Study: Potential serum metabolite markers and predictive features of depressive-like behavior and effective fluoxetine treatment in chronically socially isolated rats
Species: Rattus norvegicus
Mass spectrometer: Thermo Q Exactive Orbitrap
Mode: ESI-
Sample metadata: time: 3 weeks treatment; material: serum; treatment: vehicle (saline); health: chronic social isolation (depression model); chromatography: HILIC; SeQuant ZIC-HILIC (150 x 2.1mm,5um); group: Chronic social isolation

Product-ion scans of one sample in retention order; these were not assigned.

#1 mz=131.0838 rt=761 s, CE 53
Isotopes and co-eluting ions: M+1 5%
mzs: [69.4782, 88.0410, 112.4482]
intensities: [29.76, 100.00, 29.39]

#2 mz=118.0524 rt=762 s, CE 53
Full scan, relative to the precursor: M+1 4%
mzs: [53.0785, 72.0092, 74.0251, 91.9735]
intensities: [19.71, 37.40, 100.00, 28.49]

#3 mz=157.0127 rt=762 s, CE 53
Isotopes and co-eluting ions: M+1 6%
mzs: [70.6454, 88.3327, 89.0250, 92.7868, 117.9144, 125.4919]
intensities: [18.02, 17.69, 100.00, 17.99, 17.22, 21.15]

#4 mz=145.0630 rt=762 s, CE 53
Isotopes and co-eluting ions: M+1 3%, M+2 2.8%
mzs: [83.1134, 91.9743, 127.0522, 137.1170, 145.0624]
intensities: [39.82, 81.15, 64.50, 48.29, 100.00]

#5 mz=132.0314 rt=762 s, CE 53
mzs: [59.0670, 66.9047, 88.0412, 115.0049, 132.0318]
intensities: [25.67, 25.28, 100.00, 28.58, 58.17]

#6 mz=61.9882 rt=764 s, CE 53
mzs: [61.9882]
intensities: [100.00]

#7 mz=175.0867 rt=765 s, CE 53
mzs: [131.0479, 131.0838, 132.0876]
intensities: [3.21, 24.34, 100.00]

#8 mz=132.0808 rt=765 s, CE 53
mzs: [68.9725, 71.0138, 75.9398, 86.9123, 88.0411, 115.0050]
intensities: [28.65, 37.77, 39.13, 44.42, 100.00, 38.93]

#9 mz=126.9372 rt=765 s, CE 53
mzs: [53.0403, 57.8615, 58.2217, 76.3976, 82.9464, 89.5493, 91.9741]
intensities: [65.04, 58.50, 49.27, 51.56, 82.13, 55.47, 100.00]

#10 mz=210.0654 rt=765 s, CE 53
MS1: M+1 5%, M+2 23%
mzs: [77.0406, 95.1220, 106.9296, 131.0835]
intensities: [75.39, 78.12, 87.30, 100.00]

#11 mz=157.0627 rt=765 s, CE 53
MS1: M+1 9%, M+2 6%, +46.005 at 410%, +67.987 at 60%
mzs: [76.9292, 89.0252, 114.0575, 118.0858, 157.0633]
intensities: [29.13, 100.00, 68.99, 26.86, 42.36]

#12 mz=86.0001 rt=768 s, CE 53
mzs: [54.1193, 54.2770, 54.9656, 86.0001]
intensities: [26.05, 28.74, 30.03, 100.00]

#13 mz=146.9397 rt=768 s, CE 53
mzs: [51.9335, 57.0346, 58.9588, 61.9881, 85.0298, 87.0092, 87.9258, 91.9740, 93.0509, 102.9498, 139.0470]
intensities: [34.40, 40.23, 39.43, 49.61, 67.24, 81.40, 100.00, 58.40, 44.38, 69.29, 43.92]

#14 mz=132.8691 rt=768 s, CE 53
mzs: [71.0140, 85.0460, 91.9740, 132.8694]
intensities: [49.95, 26.39, 30.49, 100.00]

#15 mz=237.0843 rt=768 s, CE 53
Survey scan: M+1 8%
mzs: [61.9882, 102.0679, 127.9078, 168.9827]
intensities: [100.00, 29.49, 36.99, 39.70]

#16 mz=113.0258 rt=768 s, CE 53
mzs: [68.9958, 85.0301, 91.9759, 110.0488]
intensities: [100.00, 42.55, 38.94, 25.37]

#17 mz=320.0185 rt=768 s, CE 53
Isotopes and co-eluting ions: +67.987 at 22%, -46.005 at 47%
mzs: [52.7219, 55.2467, 61.2988, 63.2210, 76.6116, 83.5676, 88.5375, 89.7000, 91.9725, 96.1476, 116.2171, 189.6486, 206.5371, 266.9077]
intensities: [72.85, 65.62, 74.51, 72.56, 79.54, 100.00, 93.90, 71.24, 93.02, 81.20, 69.92, 82.81, 99.80, 85.94]

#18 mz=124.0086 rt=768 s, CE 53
mzs: [74.1043, 79.9577, 107.0914, 124.0084]
intensities: [16.56, 100.00, 18.15, 49.02]

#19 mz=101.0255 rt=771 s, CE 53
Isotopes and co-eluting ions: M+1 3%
mzs: [59.0136, 68.0581, 71.0138, 73.0296, 91.9774, 101.0256]
intensities: [100.00, 30.91, 34.50, 73.39, 28.74, 67.77]

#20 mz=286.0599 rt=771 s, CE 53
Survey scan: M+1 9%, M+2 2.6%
mzs: [79.9578, 80.9658, 91.9768, 112.0672, 124.0087, 131.0840, 154.0181, 154.0667, 262.7514, 280.9543, 286.0605]
intensities: [100.00, 10.80, 4.19, 5.44, 66.70, 9.70, 4.38, 5.13, 4.41, 5.04, 13.29]

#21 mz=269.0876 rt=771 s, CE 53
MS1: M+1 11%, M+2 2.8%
mzs: [76.9985, 81.9842, 89.0253, 265.0756]
intensities: [33.76, 32.96, 100.00, 38.53]

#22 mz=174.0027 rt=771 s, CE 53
mzs: [61.9882, 131.0839]
intensities: [14.71, 100.00]

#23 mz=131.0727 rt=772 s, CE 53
mzs: [72.0112, 85.0663, 97.0137]
intensities: [32.85, 100.00, 33.75]

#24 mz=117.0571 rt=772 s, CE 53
mzs: [71.0501, 73.0297, 91.9776, 99.9268, 100.0488, 117.0571]
intensities: [67.29, 58.40, 34.11, 100.00, 43.46, 59.18]

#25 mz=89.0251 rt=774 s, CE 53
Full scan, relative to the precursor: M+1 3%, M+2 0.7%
mzs: [71.0139, 74.1067, 87.0095, 89.0252]
intensities: [3.91, 0.53, 2.00, 100.00]

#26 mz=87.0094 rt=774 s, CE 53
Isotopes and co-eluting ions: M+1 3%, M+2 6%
mzs: [53.0992, 73.4327, 75.4542, 79.2858, 79.3816, 87.0093]
intensities: [15.89, 15.30, 18.03, 15.42, 14.12, 100.00]

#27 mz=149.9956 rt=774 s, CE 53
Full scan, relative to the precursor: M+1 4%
mzs: [76.8967, 106.7390, 111.2746, 114.9382, 115.2694, 116.8051, 117.7096, 125.7882, 130.9011]
intensities: [75.63, 83.15, 70.51, 83.54, 98.24, 77.73, 83.06, 100.00, 88.96]

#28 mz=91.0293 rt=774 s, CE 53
mzs: [50.7583, 52.2677, 60.0942, 61.5674, 62.6290, 72.3584, 75.9944, 91.0297]
intensities: [20.12, 21.23, 26.51, 22.29, 25.83, 24.72, 28.52, 100.00]

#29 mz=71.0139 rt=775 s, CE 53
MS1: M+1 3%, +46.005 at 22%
mzs: [71.0139]
intensities: [100.00]

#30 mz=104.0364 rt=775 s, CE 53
mzs: [63.0149, 69.8960, 72.0092, 74.0251, 104.0369]
intensities: [48.46, 46.58, 100.00, 65.82, 78.27]
